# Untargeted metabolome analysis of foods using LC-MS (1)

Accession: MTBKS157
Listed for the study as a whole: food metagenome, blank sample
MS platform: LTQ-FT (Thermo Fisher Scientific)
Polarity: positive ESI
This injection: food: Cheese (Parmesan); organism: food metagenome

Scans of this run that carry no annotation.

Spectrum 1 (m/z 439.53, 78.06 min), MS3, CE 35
m (10–30 %): 239.0394; 151.0739
s (30–70 %): 183.2104; 221.2072
vs (> 70 %): 155.0370; 211.0081

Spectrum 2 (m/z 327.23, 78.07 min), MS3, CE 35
w (≤ 10 %): 149.1838; 294.6412
m (10–30 %): 127.2327; 172.9343
s (30–70 %): 99.0197
vs (> 70 %): 155.0680

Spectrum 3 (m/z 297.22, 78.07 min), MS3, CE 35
w (≤ 10 %): 268.6716; 173.2201; 183.1603
m (10–30 %): 261.2603
vs (> 70 %): 279.2609

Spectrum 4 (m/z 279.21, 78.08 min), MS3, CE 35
w (≤ 10 %): 167.1418; 151.1073; 133.2163; 243.2971
m (10–30 %): 147.0903; 181.1591; 209.4127; 250.0995; 145.2176; 165.1859; 251.4811
vs (> 70 %): 261.0981

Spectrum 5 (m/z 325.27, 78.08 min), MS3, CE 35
w (≤ 10 %): 225.2068; 211.0327; 223.0826; 185.0334; 243.2591; 181.0699; 151.2604
m (10–30 %): 183.2498; 297.2931; 171.0690; 165.0634; 283.6365
s (30–70 %): 247.1715
vs (> 70 %): 307.3729

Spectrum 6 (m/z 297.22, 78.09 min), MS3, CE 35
w (≤ 10 %): 212.0942
m (10–30 %): 241.2625
vs (> 70 %): 229.1732

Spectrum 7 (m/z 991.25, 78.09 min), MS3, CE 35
m (10–30 %): 846.2385; 649.3556; 823.5012
s (30–70 %): 660.8845; 696.8364; 787.7952; 981.7844; 924.4475; 706.2106
vs (> 70 %): 884.2965; 766.5477; 923.7966; 915.3328; 855.0959

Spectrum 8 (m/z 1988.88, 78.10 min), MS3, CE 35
m (10–30 %): 1950.2539; 1982.4734; 1960.4329; 1975.5232; 1976.8193; 1875.8489; 1913.2488; 1967.8289; 1792.0146; 1955.4109; 1959.1780
s (30–70 %): 1963.3259
vs (> 70 %): 1946.9470; 1974.4641

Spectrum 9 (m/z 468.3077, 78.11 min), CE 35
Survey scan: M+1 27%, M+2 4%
vs (> 70 %): 450.3385; 184.0226

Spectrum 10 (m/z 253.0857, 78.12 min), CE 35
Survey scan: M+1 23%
w (≤ 10 %): 129.0999; 177.1587; 168.9438; 234.0977; 108.9884; 126.9003; 223.1349
m (10–30 %): 197.2147; 225.2103; 217.1715; 193.1124; 185.0153
vs (> 70 %): 150.9830; 235.2479

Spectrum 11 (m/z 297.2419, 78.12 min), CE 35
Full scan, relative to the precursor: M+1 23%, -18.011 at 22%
w (≤ 10 %): 281.2168; 196.9586; 239.1701; 229.0947; 223.2108
vs (> 70 %): 279.2659

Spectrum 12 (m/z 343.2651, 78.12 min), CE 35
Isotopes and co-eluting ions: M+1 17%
w (≤ 10 %): 307.2771
m (10–30 %): 297.2604
vs (> 70 %): 325.3532

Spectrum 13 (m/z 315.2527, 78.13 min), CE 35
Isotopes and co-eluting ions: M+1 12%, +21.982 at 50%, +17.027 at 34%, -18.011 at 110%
w (≤ 10 %): 312.0592
s (30–70 %): 279.2251
vs (> 70 %): 297.2038

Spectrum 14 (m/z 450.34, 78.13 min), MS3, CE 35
w (≤ 10 %): 255.2315; 210.9542; 162.9974; 180.7551
vs (> 70 %): 391.3364

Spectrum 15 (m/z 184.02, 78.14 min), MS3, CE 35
w (≤ 10 %): 59.8777
s (30–70 %): 125.0166
vs (> 70 %): 86.0105

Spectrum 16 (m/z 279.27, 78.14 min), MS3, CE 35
w (≤ 10 %): 209.3063; 191.2339; 201.1059; 137.0656; 113.0462; 93.1907
m (10–30 %): 164.9933; 221.0647; 107.0084; 243.5393; 262.4767; 94.8556; 219.3488
vs (> 70 %): 261.2268

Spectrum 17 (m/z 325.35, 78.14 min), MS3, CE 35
w (≤ 10 %): 305.6776; 166.9704; 108.8959; 183.1756; 169.1295; 255.3378; 172.9858; 237.2194
m (10–30 %): 227.3258; 211.1744; 229.2048; 142.9477
vs (> 70 %): 307.2902; 247.2139

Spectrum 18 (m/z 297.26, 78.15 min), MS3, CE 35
w (≤ 10 %): 241.2544; 280.2361; 145.0811
vs (> 70 %): 229.2168

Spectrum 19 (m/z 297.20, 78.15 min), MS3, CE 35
w (≤ 10 %): 261.3624; 198.8809; 122.8603; 149.3562; 243.4642
vs (> 70 %): 279.2556

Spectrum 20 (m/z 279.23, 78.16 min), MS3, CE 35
m (10–30 %): 80.9105
s (30–70 %): 243.1230; 166.6650
vs (> 70 %): 251.0625; 150.9145; 137.1849

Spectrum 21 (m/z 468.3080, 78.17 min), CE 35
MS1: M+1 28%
vs (> 70 %): 450.3728; 184.0152

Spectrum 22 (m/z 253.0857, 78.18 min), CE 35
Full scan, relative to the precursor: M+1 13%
w (≤ 10 %): 207.0571; 169.0271; 210.2027; 94.9400; 199.1845; 229.0755
m (10–30 %): 225.1752; 238.1493; 231.8616; 217.2212; 108.9681; 135.1770
vs (> 70 %): 235.1546; 151.0822

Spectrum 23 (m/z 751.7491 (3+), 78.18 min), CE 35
s (30–70 %): 1996.8176; 1958.9535; 1989.9714; 1953.0516; 1974.7614; 1986.7843; 1969.8619; 1989.0496; 1934.7468
vs (> 70 %): 991.3834; 1993.7897; 1999.0880; 1995.5660; 1991.1296

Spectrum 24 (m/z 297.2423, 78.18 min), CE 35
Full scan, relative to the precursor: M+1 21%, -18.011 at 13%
w (≤ 10 %): 261.1949; 251.2734; 243.2589; 197.2156; 224.2094; 280.2345
vs (> 70 %): 279.1981

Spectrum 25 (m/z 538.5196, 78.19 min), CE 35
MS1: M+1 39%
w (≤ 10 %): 453.1350; 480.3893; 373.4248; 389.0698; 440.3442; 423.3495; 496.3147
m (10–30 %): 422.6537; 485.0585; 451.0566; 500.6541; 184.1773
vs (> 70 %): 520.4614

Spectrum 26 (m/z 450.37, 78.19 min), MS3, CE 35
w (≤ 10 %): 255.1379; 329.3806
vs (> 70 %): 391.3061

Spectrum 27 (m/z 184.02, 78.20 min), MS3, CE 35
m (10–30 %): 59.8437; 125.0262; 166.0301
vs (> 70 %): 86.0644

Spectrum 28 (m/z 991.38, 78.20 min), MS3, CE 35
s (30–70 %): 781.5946; 855.1550; 649.0055; 766.3588; 943.6753; 614.6049; 770.0325; 595.2577; 960.0964
vs (> 70 %): 923.4884; 755.6149; 914.4980; 734.1575; 952.5519

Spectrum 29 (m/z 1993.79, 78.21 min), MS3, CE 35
m (10–30 %): 1953.8032; 1979.3826; 1964.8499; 1982.7605; 1981.6750; 1991.4968; 1942.8965; 1900.0120; 1970.2463; 1984.0149
s (30–70 %): 1903.0339; 1911.7061; 1935.5867
vs (> 70 %): 1986.9880

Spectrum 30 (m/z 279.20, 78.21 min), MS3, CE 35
w (≤ 10 %): 175.0108; 197.1764; 165.0419; 195.2381
m (10–30 %): 221.2740; 205.0468; 251.1777; 233.9781; 123.1624; 167.0629; 161.2109
s (30–70 %): 243.3085; 149.0812
vs (> 70 %): 261.3024

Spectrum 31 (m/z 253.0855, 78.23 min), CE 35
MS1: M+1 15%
w (≤ 10 %): 210.9226; 199.1424; 226.1404; 150.0949; 97.0087; 195.2215; 197.2427; 149.1514
m (10–30 %): 217.2403; 225.1174
s (30–70 %): 253.0868; 237.9602
vs (> 70 %): 235.2794; 151.0911

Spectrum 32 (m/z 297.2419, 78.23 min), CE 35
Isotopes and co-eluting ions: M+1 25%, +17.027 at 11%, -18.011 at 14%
w (≤ 10 %): 280.2221; 253.2234; 239.1026; 197.0675; 224.2040; 237.2287; 251.0257; 223.0406
vs (> 70 %): 279.2050

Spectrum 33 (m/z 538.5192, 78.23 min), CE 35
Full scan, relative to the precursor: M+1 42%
w (≤ 10 %): 438.4864; 184.1494; 494.0110; 257.1627; 507.1699; 465.4785; 188.9950; 398.3646
m (10–30 %): 501.6990; 502.4487; 521.3284
vs (> 70 %): 520.4214

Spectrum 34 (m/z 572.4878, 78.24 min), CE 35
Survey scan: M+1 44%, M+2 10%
w (≤ 10 %): 384.3463; 437.8582; 403.3180; 195.0215
m (10–30 %): 356.2476; 299.1702; 383.4589; 355.2684; 555.2427
s (30–70 %): 328.2996; 411.4661
vs (> 70 %): 439.3806; 327.2612; 440.3685

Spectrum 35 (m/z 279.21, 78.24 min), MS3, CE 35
w (≤ 10 %): 94.9473; 235.0754; 149.1945
m (10–30 %): 146.9301; 173.0232; 195.2506; 156.1087; 113.1273; 162.8707; 251.0685; 123.0508; 165.1362
s (30–70 %): 243.1924
vs (> 70 %): 261.3346

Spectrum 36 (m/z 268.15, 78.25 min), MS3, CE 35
w (≤ 10 %): 252.2652
vs (> 70 %): 212.0816

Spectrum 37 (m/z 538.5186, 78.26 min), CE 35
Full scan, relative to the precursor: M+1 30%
w (≤ 10 %): 184.1033; 413.3951; 479.7215; 497.1716; 337.3238; 367.1014; 392.2960; 279.2610; 371.8632
vs (> 70 %): 520.5580

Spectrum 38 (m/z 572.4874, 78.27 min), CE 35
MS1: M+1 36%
w (≤ 10 %): 536.3724; 430.3331; 555.6857; 343.1469
m (10–30 %): 299.2538; 384.3798; 490.7028; 300.2130
s (30–70 %): 328.2678; 411.4756; 383.4628
vs (> 70 %): 439.4251; 440.5063; 327.2861

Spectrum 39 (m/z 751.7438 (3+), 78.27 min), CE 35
m (10–30 %): 1909.5983; 1971.9954; 1875.5570; 1887.3416; 1945.8298; 1987.0770; 1964.8151; 1947.2587; 1892.8684
s (30–70 %): 1981.2264; 1960.0950; 1963.3375; 1994.0895
vs (> 70 %): 1993.3331

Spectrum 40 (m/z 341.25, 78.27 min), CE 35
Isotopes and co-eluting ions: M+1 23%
w (≤ 10 %): 305.3664; 135.0575; 299.2270; 149.1127; 175.0334; 146.8962
vs (> 70 %): 323.3087

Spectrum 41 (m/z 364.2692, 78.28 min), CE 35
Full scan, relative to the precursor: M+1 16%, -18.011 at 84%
m (10–30 %): 121.0131; 218.9171; 155.0186; 355.4233; 247.2444; 122.9548; 283.0568; 311.1997; 145.0628; 329.1505; 257.2421; 161.1229
vs (> 70 %): 346.1741; 347.2654

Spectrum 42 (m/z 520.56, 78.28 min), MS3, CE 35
w (≤ 10 %): 256.2044; 278.4924; 247.5736; 366.2781
m (10–30 %): 502.5909; 490.4804; 393.8312; 461.2448
vs (> 70 %): 264.3774

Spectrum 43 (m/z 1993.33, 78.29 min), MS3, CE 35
m (10–30 %): 1909.6797; 1897.9197; 1987.0791; 1940.1477; 1990.2478
s (30–70 %): 1977.2969; 1967.6660; 1986.2690; 1981.6914; 1932.6060; 1896.1147; 1937.3533; 1934.6731
vs (> 70 %): 1966.3379

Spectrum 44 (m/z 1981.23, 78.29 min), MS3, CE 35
m (10–30 %): 1917.4739; 1944.0664; 1977.9875; 1878.1580; 1950.7402; 1972.7961
s (30–70 %): 1919.4172; 1979.6377; 1971.9221; 1965.3079; 1942.5979; 1960.7456
vs (> 70 %): 1959.8132; 1970.1357

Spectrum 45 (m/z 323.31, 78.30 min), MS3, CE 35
w (≤ 10 %): 169.0815
m (10–30 %): 197.2234; 267.0807; 263.2407; 161.0529; 163.3429; 184.9273; 147.3425; 241.1759; 223.4209; 281.3459; 235.0857
s (30–70 %): 183.0311
vs (> 70 %): 305.2141

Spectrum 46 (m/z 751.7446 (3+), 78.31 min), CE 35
m (10–30 %): 1936.8029; 1965.7848; 1972.9781; 1993.1210; 1942.7052; 1978.0052; 1986.2216; 1955.0735; 1897.9781; 1970.6976; 1913.8251
s (30–70 %): 1958.8798; 1925.5365
vs (> 70 %): 1997.7004

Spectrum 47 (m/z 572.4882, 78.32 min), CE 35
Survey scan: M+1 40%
w (≤ 10 %): 356.3176; 267.1931; 457.4898; 455.1905
m (10–30 %): 383.3423; 412.4136; 299.2902; 355.2719; 384.3633
s (30–70 %): 440.5075; 411.3260; 328.3776
vs (> 70 %): 439.4168; 327.3430

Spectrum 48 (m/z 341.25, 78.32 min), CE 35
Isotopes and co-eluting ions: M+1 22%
w (≤ 10 %): 247.1798; 257.0501; 158.9653; 135.0971; 143.1279
vs (> 70 %): 323.3575

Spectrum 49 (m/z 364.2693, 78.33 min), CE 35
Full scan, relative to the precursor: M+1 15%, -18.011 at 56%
w (≤ 10 %): 127.1345; 150.9038; 205.1451; 314.8872; 185.1911; 175.0561; 128.8833
m (10–30 %): 165.0703; 335.6968; 347.2463; 170.9531; 141.1282; 189.1585
vs (> 70 %): 346.1898

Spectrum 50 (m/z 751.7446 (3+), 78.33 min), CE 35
m (10–30 %): 1821.2395; 1981.6809; 1908.2292; 992.0716; 1975.2191; 1992.2762; 1968.2390; 1989.0002; 1910.6985; 1964.1454
s (30–70 %): 1995.1511; 1958.3948; 1977.6339
vs (> 70 %): 991.2271

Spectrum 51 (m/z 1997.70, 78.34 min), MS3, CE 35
m (10–30 %): 1923.5564; 1945.3450; 1887.5110; 1990.1877; 1995.0149
s (30–70 %): 1991.1970; 1982.9192; 1975.2048; 1994.2102; 1988.8875; 1958.8369; 1931.5208
vs (> 70 %): 1986.7639; 1954.6453

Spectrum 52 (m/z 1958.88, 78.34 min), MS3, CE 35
m (10–30 %): 1898.8215; 1952.6169; 1942.3640; 1941.1775; 1939.2756; 1946.7129; 1945.5710; 1954.0449; 1932.9226
s (30–70 %): 1921.5549; 1934.8943; 1920.8887; 1907.4158
vs (> 70 %): 1955.8354

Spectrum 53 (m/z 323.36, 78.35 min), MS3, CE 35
w (≤ 10 %): 120.8252; 129.0376; 137.2363; 197.0207; 199.5038
m (10–30 %): 169.0217; 279.3110; 245.5355; 281.2335; 172.8938; 135.1035; 105.1578
s (30–70 %): 247.1725
vs (> 70 %): 305.3730

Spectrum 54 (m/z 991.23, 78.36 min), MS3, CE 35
m (10–30 %): 923.5728; 764.9796; 846.6655; 838.3416; 640.3180
s (30–70 %): 787.5051; 951.7886; 909.9675; 924.2310; 748.2721; 788.4993; 774.0770; 476.9111
vs (> 70 %): 855.3545

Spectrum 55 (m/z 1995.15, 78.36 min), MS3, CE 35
m (10–30 %): 1990.3098; 1967.6013; 1910.1775; 1985.2241; 1949.1609; 1974.2666; 1852.7656; 1954.5232; 1966.6958; 1947.8638
s (30–70 %): 1993.2224
vs (> 70 %): 1980.6677; 1973.0222; 1956.4036

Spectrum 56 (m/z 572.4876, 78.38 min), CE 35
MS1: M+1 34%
w (≤ 10 %): 506.8559; 554.3207
m (10–30 %): 411.4706; 299.3102; 355.3032
s (30–70 %): 383.4205
vs (> 70 %): 439.3726; 327.2274

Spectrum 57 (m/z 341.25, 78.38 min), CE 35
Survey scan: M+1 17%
w (≤ 10 %): 247.2591; 295.3246
vs (> 70 %): 323.3157

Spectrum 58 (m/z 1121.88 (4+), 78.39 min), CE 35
w (≤ 10 %): 1985.8972
m (10–30 %): 1983.9481; 1992.9045; 1980.7694; 1957.3134; 1988.3494; 1995.7782; 1969.9607; 1948.7975; 1974.9310; 1990.3206; 1969.2401
vs (> 70 %): 1921.8943; 1999.1417

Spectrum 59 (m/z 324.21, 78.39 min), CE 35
w (≤ 10 %): 212.2096
vs (> 70 %): 268.1372

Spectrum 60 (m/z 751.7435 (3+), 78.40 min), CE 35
s (30–70 %): 1998.3073; 1967.7335; 1993.3245; 1973.0765; 1957.0081; 1951.0157; 1911.4115; 1956.1608; 1996.0896; 991.0551
vs (> 70 %): 1991.1937; 1960.9791; 1982.2040; 1981.3339
